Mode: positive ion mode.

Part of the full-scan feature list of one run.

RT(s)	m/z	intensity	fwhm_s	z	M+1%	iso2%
240	876.860	1.3e4	2	3	124	-
240	530.129	1.2e4	2	-	-	-
240	657.164	9.0e3	1	-	-	-
240	664.631	6.5e3	2	-	-	-
240	658.401	6.1e3	1	-	-	-
240	534.106	5.4e3	2	-	-	-
240	653.625	5.0e3	1	-	-	-
240	673.161	3.9e4	2	2	106	-
240	542.540	3.3e4	2	-	-	-
240	543.326	3.1e4	2	-	-	-
240	533.529	2.9e4	3	-	-	-
240	533.327	2.6e4	1	-	-	-
240	534.527	2.5e4	2	-	-	-
240	541.551	2.5e4	2	-	-	-
240	663.650	2.2e4	2	-	-	-
240	672.680	2.0e4	2	-	-	-
240	534.326	1.9e4	2	-	-	-
240	663.398	1.8e4	1	2	80	-
240	538.729	1.4e4	2	-	-	-
240	539.135	1.1e4	2	-	-	-
240	724.421	1.1e4	2	-	-	-
240	533.932	8.9e3	2	-	-	-
240	530.326	8.6e3	1	-	-	-
240	528.934	8.6e3	2	-	-	-
240	669.154	7.1e3	2	-	-	-
240	531.120	6.8e3	2	-	-	-
240	534.926	5.8e3	2	-	-	-
240	648.394	4.9e3	2	-	-	-
241	542.134	4.3e4	2	1	57	-
241	671.923	3.7e4	2	2	123	-
241	541.143	2.6e4	2	-	-	-
241	674.661	2.5e4	2	-	-	-
241	543.536	2.4e4	1	-	-	-
241	889.881	2.0e4	2	1	70	101
241	674.903	1.8e4	2	-	-	-
241	538.930	1.8e4	2	-	-	-
241	891.541	1.7e4	3	3	120	-
241	542.738	1.5e4	2	-	-	-
241	537.940	1.4e4	2	-	-	-
241	667.916	1.3e4	2	-	-	-
